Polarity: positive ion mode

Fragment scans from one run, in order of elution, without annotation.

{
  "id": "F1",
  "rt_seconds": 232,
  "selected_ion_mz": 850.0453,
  "peaks": [[133.1032,4],[136.9225,4],[147.9810,4],[149.9496,4],[164.9601,4],[182.9682,4],[245.9379,18],[246.9158,5],[247.9297,9],[293.1333,4],[298.9651,4],[311.1264,7],[312.1516,5],[429.9504,5],[471.9614,6],[543.9629,5],[563.9590,7],[675.9846,23],[716.9789,4],[808.0022,100],[809.0033,19],[809.1010,4]]
}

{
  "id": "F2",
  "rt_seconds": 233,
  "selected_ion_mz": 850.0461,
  "peaks": [[155.0027,8],[175.9858,6],[185.9535,5],[212.9158,4],[227.9314,11],[237.9416,5],[243.9388,6],[245.9332,13],[250.9058,4],[264.9315,5],[265.9423,5],[267.9166,5],[299.9296,6],[308.9957,4],[389.9048,4],[451.9598,8],[655.9742,8],[656.0292,4],[656.1422,5],[675.9896,8],[808.0011,100],[808.9966,17]]
}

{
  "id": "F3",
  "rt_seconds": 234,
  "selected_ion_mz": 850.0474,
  "peaks": [[182.9743,6],[228.9184,7],[243.9492,5],[245.9318,15],[246.9225,12],[247.9317,11],[248.9031,5],[299.9226,8],[312.1312,10],[315.9380,6],[329.9787,6],[411.9372,6],[543.9575,10],[563.9823,11],[635.9819,8],[655.9816,5],[675.9935,10],[693.9990,5],[726.4552,5],[808.0028,100],[809.0009,9],[850.0464,7]]
}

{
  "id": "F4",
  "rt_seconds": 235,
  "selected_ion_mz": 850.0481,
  "peaks": [[167.9240,5],[185.9555,5],[212.9280,4],[227.9253,7],[243.9394,7],[245.9330,10],[246.9223,8],[247.9308,6],[250.9166,4],[254.9645,5],[264.9384,6],[268.9167,6],[313.1318,6],[314.1317,5],[411.9409,8],[543.9630,8],[563.9681,17],[655.9794,6],[675.9783,20],[676.9817,6],[808.0020,100],[809.0078,10]]
}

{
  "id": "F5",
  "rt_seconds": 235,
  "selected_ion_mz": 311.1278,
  "peaks": [[93.0695,7],[95.0517,5],[103.0373,8],[123.0440,7],[142.9147,11],[142.9366,21],[161.1196,4],[183.1178,6],[191.1342,5],[195.1045,6],[231.1433,4],[232.0809,4],[236.1804,6],[237.1008,5],[274.1010,4],[275.2801,4],[293.2059,8],[309.1284,6],[309.2016,4],[311.1258,100]]
}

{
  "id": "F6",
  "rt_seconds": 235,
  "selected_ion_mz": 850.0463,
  "peaks": [[153.0014,6],[167.9381,7],[212.9126,17],[228.9140,5],[236.9575,7],[243.9369,9],[245.9385,7],[246.9198,9],[247.9391,9],[311.1252,5],[312.1254,5],[431.9471,10],[452.9407,7],[543.9606,13],[583.9799,5],[655.9661,5],[675.9781,14],[693.9882,11],[807.9386,6],[807.9999,100],[809.0057,27],[850.0474,11]]
}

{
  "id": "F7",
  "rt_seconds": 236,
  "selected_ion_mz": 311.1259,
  "peaks": [[113.0578,4],[121.0967,4],[142.9380,17],[175.0398,3],[177.0702,5],[195.1393,6],[216.1331,3],[251.1625,4],[251.1991,3],[255.1228,3],[268.2366,4],[274.0945,3],[277.2034,2],[291.1921,3],[293.2029,3],[295.1678,3],[295.2173,6],[296.2260,3],[297.1888,3],[298.2884,3],[307.1523,2],[311.1266,100]]
}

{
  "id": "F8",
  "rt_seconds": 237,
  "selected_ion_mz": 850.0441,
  "peaks": [[111.9726,6],[128.0056,5],[164.9599,9],[185.9483,8],[230.9282,6],[245.9355,22],[246.7837,5],[246.9251,10],[248.9189,5],[288.9394,5],[315.1245,5],[317.9540,14],[319.9331,8],[431.9590,9],[451.9530,6],[643.0765,5],[675.9689,11],[693.9893,6],[808.0035,100],[809.0059,34],[809.0891,6],[850.0485,20]]
}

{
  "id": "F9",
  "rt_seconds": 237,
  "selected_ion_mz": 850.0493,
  "peaks": [[133.9935,5],[160.9700,4],[168.9525,3],[175.9879,6],[200.9470,4],[228.9282,5],[236.9622,4],[243.9379,8],[245.9333,8],[246.9210,6],[248.9155,6],[256.9682,6],[299.9226,4],[311.1258,6],[563.9603,3],[583.9673,6],[607.0319,3],[655.9750,4],[675.9907,10],[807.9988,100],[809.0032,28],[850.0574,7]]
}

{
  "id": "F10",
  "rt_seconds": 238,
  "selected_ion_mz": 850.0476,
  "peaks": [[185.9445,5],[226.9213,4],[227.9207,8],[243.9419,4],[245.9411,13],[247.9325,4],[250.9242,5],[299.9272,6],[304.9228,4],[311.1291,6],[319.9402,4],[339.9400,7],[456.9322,4],[503.9393,4],[543.9542,4],[563.9701,5],[675.9952,12],[676.9916,4],[808.0000,100],[808.9694,7],[809.0015,10],[850.0493,12]]
}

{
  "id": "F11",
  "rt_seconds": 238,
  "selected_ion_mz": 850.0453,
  "peaks": [[92.0316,5],[129.0574,5],[161.0283,5],[161.9457,6],[234.9627,5],[243.9433,5],[245.9384,22],[246.9247,14],[299.9281,10],[311.1332,7],[320.9120,5],[431.9286,5],[447.0382,5],[485.9876,6],[543.9523,11],[563.9652,6],[584.0210,7],[655.9949,8],[675.9492,8],[675.9835,13],[807.9969,100],[809.0009,19]]
}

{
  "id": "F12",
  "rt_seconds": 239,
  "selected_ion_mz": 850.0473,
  "peaks": [[92.0300,4],[163.1082,4],[175.9907,4],[183.9467,5],[185.9475,5],[210.9177,4],[210.9480,4],[245.9341,12],[248.9218,6],[292.9177,5],[312.1371,4],[319.9211,5],[320.9287,7],[452.9554,5],[454.9361,5],[563.9576,8],[615.0159,6],[675.9880,10],[676.9820,5],[695.9918,4],[808.0004,100],[809.0187,16]]
}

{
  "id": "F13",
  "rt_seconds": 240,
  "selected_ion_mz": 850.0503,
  "peaks": [[171.9964,7],[175.9847,5],[193.9427,6],[232.9400,5],[236.9618,5],[243.9352,7],[245.9356,13],[246.9240,7],[266.9268,10],[313.1230,6],[327.9842,5],[348.9873,7],[523.9474,7],[543.9549,5],[563.9716,19],[589.2860,6],[635.9682,9],[656.9409,6],[675.9854,12],[676.9862,5],[807.9996,100],[808.9943,14]]
}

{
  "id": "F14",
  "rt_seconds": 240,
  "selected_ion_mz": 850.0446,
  "peaks": [[175.9945,4],[185.9501,5],[221.9542,4],[227.9240,4],[228.9157,4],[241.9427,4],[243.9505,4],[245.9388,11],[277.9511,4],[299.9267,10],[317.9399,5],[319.9328,4],[357.9478,5],[431.9525,4],[563.9778,7],[583.9709,5],[584.9789,4],[656.9847,4],[675.9791,16],[807.9977,100],[809.0036,22],[850.0520,4]]
}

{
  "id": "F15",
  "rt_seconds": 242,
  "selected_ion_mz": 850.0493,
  "peaks": [[143.9988,5],[210.9186,4],[225.9369,7],[232.9128,5],[241.9497,5],[243.9408,13],[245.9373,16],[246.9517,4],[247.9312,5],[249.8954,4],[266.9296,6],[319.9344,12],[368.9808,5],[383.9460,4],[411.9407,6],[543.9586,8],[563.9672,5],[675.9734,12],[807.9154,4],[807.9972,100],[809.0084,17],[850.0461,8]]
}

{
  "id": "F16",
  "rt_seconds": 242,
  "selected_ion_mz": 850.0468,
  "peaks": [[173.9949,3],[234.9532,3],[245.9359,5],[247.9295,3],[249.9016,3],[254.9731,3],[297.9417,3],[308.9702,2],[313.1273,3],[431.9521,2],[452.9522,2],[543.9597,2],[563.9755,4],[583.9759,3],[655.9874,3],[675.9817,7],[676.9783,3],[808.0037,100],[808.9355,3],[809.0043,13],[809.9985,4],[850.0425,11]]
}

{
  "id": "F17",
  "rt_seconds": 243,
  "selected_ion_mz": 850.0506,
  "peaks": [[161.0945,3],[212.9106,4],[241.9432,4],[245.9362,9],[246.9187,8],[274.0043,3],[299.9277,4],[313.1115,3],[313.1323,4],[313.9981,4],[319.9352,3],[327.1709,3],[471.9676,3],[523.9628,3],[543.9635,6],[563.9643,3],[675.9760,5],[693.9888,3],[808.0002,100],[809.0015,25],[809.9725,4],[850.0471,13]]
}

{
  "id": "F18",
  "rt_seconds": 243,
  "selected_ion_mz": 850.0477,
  "peaks": [[151.9428,3],[153.0060,3],[154.9956,3],[175.9890,3],[185.9479,3],[188.9612,3],[245.9367,8],[246.9188,5],[247.9320,3],[248.9292,3],[266.9309,3],[290.0160,3],[311.1236,5],[319.9281,5],[564.9725,4],[583.9938,3],[655.9761,4],[675.9915,16],[693.9749,3],[807.9991,100],[809.0027,19],[850.0507,7]]
}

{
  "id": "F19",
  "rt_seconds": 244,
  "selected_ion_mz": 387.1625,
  "peaks": [[99.0426,4],[121.0982,3],[126.0310,3],[136.9203,11],[141.0716,3],[154.9325,6],[157.0514,3],[172.9393,9],[190.9489,13],[202.1128,5],[271.0071,3],[323.1194,9],[341.1295,100],[342.1329,12],[343.1282,5],[359.1382,51],[360.1408,5],[361.1387,6],[364.1459,8],[377.1178,3],[377.1536,12],[385.0238,5]]
}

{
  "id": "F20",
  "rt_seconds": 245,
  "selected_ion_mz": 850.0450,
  "peaks": [[154.9935,8],[175.9880,10],[183.9498,7],[212.9178,18],[227.9282,14],[230.9259,7],[232.9266,9],[245.9396,19],[258.9653,6],[287.1589,6],[321.9268,7],[368.9799,7],[431.9510,6],[432.9407,7],[543.9620,11],[563.9674,14],[655.9702,9],[675.9821,14],[808.0019,100],[808.1235,7],[808.9966,29],[850.0521,12]]
}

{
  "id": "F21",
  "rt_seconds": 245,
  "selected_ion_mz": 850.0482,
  "peaks": [[129.1178,7],[175.0389,5],[175.9893,10],[212.9138,10],[227.9203,7],[228.9059,6],[234.9725,6],[245.9391,7],[246.9232,25],[266.9298,5],[319.9348,11],[320.9127,5],[347.9684,5],[431.9473,9],[471.9775,8],[543.9543,6],[675.9808,16],[695.9890,13],[807.9966,100],[809.0018,21],[809.9923,7],[850.0554,7]]
}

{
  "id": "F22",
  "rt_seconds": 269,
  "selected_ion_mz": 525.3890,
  "peaks": [[113.0758,7],[114.0449,6],[120.0873,6],[132.0610,7],[157.1177,7],[158.0836,30],[172.1228,6],[191.1818,11],[198.1033,7],[207.0499,8],[234.1290,7],[300.2680,6],[326.3037,7],[392.3157,23],[393.3185,15],[394.3324,24],[404.3156,41],[453.0081,7],[464.1722,6],[483.2143,7],[499.1490,6],[525.3911,100]]
}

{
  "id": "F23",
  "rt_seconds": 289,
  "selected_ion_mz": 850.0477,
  "peaks": [[151.0142,7],[158.9542,7],[182.9636,12],[185.9486,8],[212.8803,6],[227.9169,6],[228.9160,7],[229.9191,13],[233.9689,8],[245.9406,10],[246.9221,10],[254.9721,8],[266.9339,9],[319.9333,18],[320.9368,9],[321.9377,6],[357.9568,6],[411.9399,6],[556.6642,7],[675.9843,9],[808.0007,100],[808.9982,21]]
}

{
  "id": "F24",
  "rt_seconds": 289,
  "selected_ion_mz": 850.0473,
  "peaks": [[157.0875,9],[165.9594,8],[179.0699,10],[183.9553,8],[205.9281,10],[212.9146,16],[225.9191,9],[244.9318,10],[245.9362,29],[246.9228,17],[249.9379,9],[255.9843,9],[269.1331,9],[328.9918,8],[391.9360,12],[545.9684,9],[563.9654,14],[675.9878,21],[694.0748,11],[807.9193,14],[808.0080,100],[809.0114,32]]
}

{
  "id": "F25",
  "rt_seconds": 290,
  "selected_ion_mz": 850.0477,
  "peaks": [[171.9996,7],[175.9925,9],[185.9559,7],[245.9358,17],[254.9684,7],[257.2444,5],[319.9350,6],[322.9473,5],[339.9003,5],[460.1244,7],[472.9623,7],[523.9525,7],[583.9791,9],[635.9812,5],[655.9725,9],[675.9808,10],[693.9922,5],[696.0222,6],[808.0026,100],[809.0069,20],[810.0424,14],[850.0405,5]]
}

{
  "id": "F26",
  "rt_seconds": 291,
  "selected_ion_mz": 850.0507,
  "peaks": [[148.9654,8],[173.9895,6],[175.9749,6],[183.9502,7],[185.0131,6],[223.9648,7],[236.9499,8],[238.9680,7],[243.9520,7],[245.9278,11],[299.9316,13],[342.8288,7],[357.9457,7],[391.9373,7],[451.9813,8],[469.9580,7],[523.9489,10],[563.9664,15],[655.9522,13],[807.9972,100],[808.9869,15],[850.0512,10]]
}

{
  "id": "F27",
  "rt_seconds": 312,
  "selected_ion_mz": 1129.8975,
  "peaks": [[121.1036,5],[135.1213,10],[137.1336,4],[149.1360,6],[163.1469,15],[169.1236,4],[177.1660,10],[237.1883,5],[245.2213,4],[249.1861,5],[263.2032,4],[341.2861,5],[342.2770,4],[359.2468,5],[359.2938,100],[360.2976,28],[361.2984,4],[433.2640,4],[558.1910,4],[591.3055,4],[717.5539,7],[753.6215,12]]
}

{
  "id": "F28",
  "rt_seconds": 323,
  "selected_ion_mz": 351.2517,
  "peaks": [[81.0680,5],[109.0997,5],[114.9245,6],[115.0748,3],[133.9889,4],[153.0916,6],[157.0871,5],[173.0073,4],[194.0141,6],[205.0778,4],[241.0837,7],[252.0364,4],[259.0903,9],[259.2132,5],[260.0796,7],[285.9166,5],[291.2281,10],[293.9855,4],[307.1854,7],[343.1349,4],[349.1700,8],[351.2501,100]]
}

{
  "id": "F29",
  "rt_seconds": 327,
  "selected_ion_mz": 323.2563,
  "peaks": [[81.0690,13],[85.1016,8],[107.0847,14],[109.1040,16],[115.0769,9],[121.0977,10],[125.0939,10],[127.1132,10],[137.1378,8],[153.1263,9],[167.1427,13],[207.1331,11],[209.1980,10],[233.1433,11],[247.2403,22],[265.2491,18],[283.2911,9],[284.2771,12],[289.2616,17],[304.2791,13],[321.1700,9],[323.2519,100]]
}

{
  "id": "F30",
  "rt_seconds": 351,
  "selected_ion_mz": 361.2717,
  "peaks": [[79.0565,3],[95.0862,3],[98.9841,6],[109.1037,3],[113.0498,2],[123.0744,3],[177.1122,5],[177.1651,3],[189.1221,5],[208.1361,4],[231.0717,5],[234.1373,3],[236.1373,4],[305.2190,4],[316.1241,3],[339.7588,3],[343.2343,4],[359.2694,8],[361.2720,100]]
}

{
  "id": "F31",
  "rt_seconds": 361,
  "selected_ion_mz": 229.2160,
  "peaks": [[84.0899,5],[90.0631,5],[97.0634,6],[97.0983,5],[98.9762,5],[101.0559,7],[103.0751,8],[109.0990,7],[111.0640,6],[117.0929,5],[119.0209,10],[121.0885,6],[163.1091,6],[189.9845,6],[190.9516,5],[191.0185,8],[194.1230,6],[196.1395,7],[215.0591,5],[223.8840,5],[227.1408,9],[229.2180,100]]
}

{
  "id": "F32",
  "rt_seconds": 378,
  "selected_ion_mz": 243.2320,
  "peaks": [[75.0459,6],[85.0991,8],[89.0564,5],[97.0656,9],[97.0823,7],[98.9753,7],[125.0954,10],[139.1046,12],[169.0778,4],[187.1589,5],[204.0133,5],[205.1905,7],[223.2021,6],[243.2289,100]]
}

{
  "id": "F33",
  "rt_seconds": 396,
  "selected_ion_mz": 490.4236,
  "peaks": [[80.9476,4],[82.9465,4],[104.0705,100],[106.0746,2],[109.1032,4],[161.1350,3],[174.0097,2],[245.1580,4],[291.0501,3],[300.8127,3],[306.1873,4],[329.2469,2],[347.2003,3],[347.2809,3],[354.0367,3],[380.9953,3],[386.9819,4],[419.2395,5],[433.2809,3],[467.3145,4],[487.3493,5],[490.4243,44]]
}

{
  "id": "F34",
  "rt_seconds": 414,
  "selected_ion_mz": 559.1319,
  "peaks": [[107.0978,4],[137.0581,6],[185.0079,6],[224.0695,6],[225.0444,6],[226.0408,10],[227.0276,8],[229.0325,4],[266.9994,4],[287.0110,7],[297.0894,5],[300.0591,7],[301.0683,7],[304.8586,5],[304.9136,4],[350.1404,5],[356.0734,8],[357.0847,6],[373.0848,4],[373.1098,4],[392.2061,5],[559.1356,100]]
}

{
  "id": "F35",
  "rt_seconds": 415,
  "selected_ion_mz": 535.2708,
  "peaks": [[218.0806,6],[300.1400,6],[373.1403,8],[388.1705,6],[389.1810,6],[404.2005,7],[405.2027,18],[407.2300,6],[419.2233,21],[420.1894,6],[420.2239,17],[432.1939,10],[433.1816,6],[433.2290,6],[435.2415,25],[436.2512,8],[446.2164,5],[447.2207,30],[448.2198,7],[507.2832,8],[509.2509,6],[535.2720,100]]
}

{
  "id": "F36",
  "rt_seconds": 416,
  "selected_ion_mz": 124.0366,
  "peaks": [[120.9713,49],[124.0387,100]]
}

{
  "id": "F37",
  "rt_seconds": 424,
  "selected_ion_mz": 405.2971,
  "peaks": [[105.0255,5],[111.0770,7],[197.0738,8],[197.1067,5],[217.1954,7],[267.1540,9],[306.0225,8],[332.1917,12],[339.2174,11],[347.2865,8],[385.1001,9],[387.3221,7],[403.1897,7],[403.3140,17],[405.2984,100]]
}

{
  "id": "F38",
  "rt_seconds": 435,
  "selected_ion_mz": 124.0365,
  "peaks": [[124.0388,18],[124.0859,100]]
}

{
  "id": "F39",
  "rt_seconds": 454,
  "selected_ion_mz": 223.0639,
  "peaks": [[91.0558,68],[102.9500,77],[133.0075,45],[166.0762,38],[169.0340,100],[180.9831,40],[192.0097,38],[195.0201,85],[195.9785,36],[207.0320,38],[209.0169,83]]
}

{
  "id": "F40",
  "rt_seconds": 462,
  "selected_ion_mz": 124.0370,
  "peaks": [[123.0767,13],[123.9559,4],[124.0396,45],[124.0875,100]]
}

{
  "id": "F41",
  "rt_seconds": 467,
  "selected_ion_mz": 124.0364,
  "peaks": [[123.0532,9],[123.0927,16],[124.0364,42],[124.0847,100]]
}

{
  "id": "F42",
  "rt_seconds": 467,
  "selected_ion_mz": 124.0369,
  "peaks": [[123.0929,11],[124.0336,20],[124.0872,100],[124.3854,6]]
}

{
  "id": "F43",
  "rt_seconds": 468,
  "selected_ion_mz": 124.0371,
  "peaks": [[123.0908,14],[124.0393,12],[124.0858,100]]
}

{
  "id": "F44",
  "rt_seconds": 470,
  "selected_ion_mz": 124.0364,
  "peaks": [[83.0605,35],[124.0360,100]]
}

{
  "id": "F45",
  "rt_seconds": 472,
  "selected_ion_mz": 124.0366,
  "peaks": [[81.0567,43],[105.0716,46],[124.0376,100]]
}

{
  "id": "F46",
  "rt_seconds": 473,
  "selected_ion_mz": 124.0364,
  "peaks": [[123.0767,5],[123.0933,7],[123.9459,8],[124.0357,10],[124.0865,100]]
}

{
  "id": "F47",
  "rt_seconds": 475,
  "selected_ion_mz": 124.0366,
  "peaks": [[123.0552,5],[123.0900,21],[123.1131,6],[124.0382,45],[124.0856,100]]
}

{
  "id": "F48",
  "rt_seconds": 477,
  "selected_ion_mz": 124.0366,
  "peaks": [[123.0791,14],[124.0370,38],[124.0869,100],[124.1924,5]]
}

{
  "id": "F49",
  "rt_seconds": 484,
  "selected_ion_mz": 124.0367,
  "peaks": [[112.0440,20],[124.0396,100]]
}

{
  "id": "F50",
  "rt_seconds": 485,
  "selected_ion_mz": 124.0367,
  "peaks": [[92.0523,18],[106.0142,18],[124.0357,100]]
}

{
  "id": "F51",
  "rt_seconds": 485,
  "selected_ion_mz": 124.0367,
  "peaks": [[83.0616,28],[84.0567,32],[124.0370,100]]
}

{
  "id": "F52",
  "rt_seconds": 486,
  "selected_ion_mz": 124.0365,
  "peaks": [[123.0612,4],[123.0928,4],[123.1170,3],[124.0363,19],[124.0858,100]]
}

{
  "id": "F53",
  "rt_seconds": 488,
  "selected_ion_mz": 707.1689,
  "peaks": [[167.0558,4],[223.0659,10],[224.0483,4],[225.0400,10],[227.0365,5],[267.0037,6],[268.9901,8],[285.0119,5],[297.0833,9],[299.0602,10],[300.0567,5],[355.0650,8],[356.0650,6],[357.0696,9],[357.2798,4],[359.0333,9],[371.1016,14],[372.1060,10],[373.0945,16],[429.0907,8],[431.0847,8],[707.1721,100]]
}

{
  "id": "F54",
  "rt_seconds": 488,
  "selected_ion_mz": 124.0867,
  "peaks": [[84.0462,13],[124.0874,100]]
}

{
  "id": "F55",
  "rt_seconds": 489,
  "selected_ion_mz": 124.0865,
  "peaks": [[83.0605,4],[124.0867,100]]
}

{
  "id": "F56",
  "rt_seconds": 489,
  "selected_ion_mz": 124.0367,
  "peaks": [[83.0609,82],[97.0133,34],[97.0327,25],[124.0373,100]]
}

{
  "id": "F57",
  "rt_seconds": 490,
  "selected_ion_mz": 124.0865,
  "peaks": [[83.0595,4],[124.0861,100]]
}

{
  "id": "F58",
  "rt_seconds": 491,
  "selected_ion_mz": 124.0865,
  "peaks": [[83.0595,15],[124.0853,100]]
}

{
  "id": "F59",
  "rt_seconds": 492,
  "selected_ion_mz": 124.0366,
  "peaks": [[81.0700,19],[82.0671,38],[83.0602,21],[84.0551,31],[124.0355,100]]
}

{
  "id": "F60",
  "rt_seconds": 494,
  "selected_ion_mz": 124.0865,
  "peaks": [[83.0608,6],[124.0862,100]]
}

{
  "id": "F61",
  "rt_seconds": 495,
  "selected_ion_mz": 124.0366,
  "peaks": [[83.0666,18],[124.0378,100]]
}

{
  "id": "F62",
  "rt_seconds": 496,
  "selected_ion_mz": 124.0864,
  "peaks": [[123.0795,12],[123.0999,7],[124.0313,9],[124.0863,100]]
}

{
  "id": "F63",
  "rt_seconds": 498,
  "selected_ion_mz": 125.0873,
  "peaks": [[83.0611,15],[84.0459,14],[107.0622,17],[125.0836,100]]
}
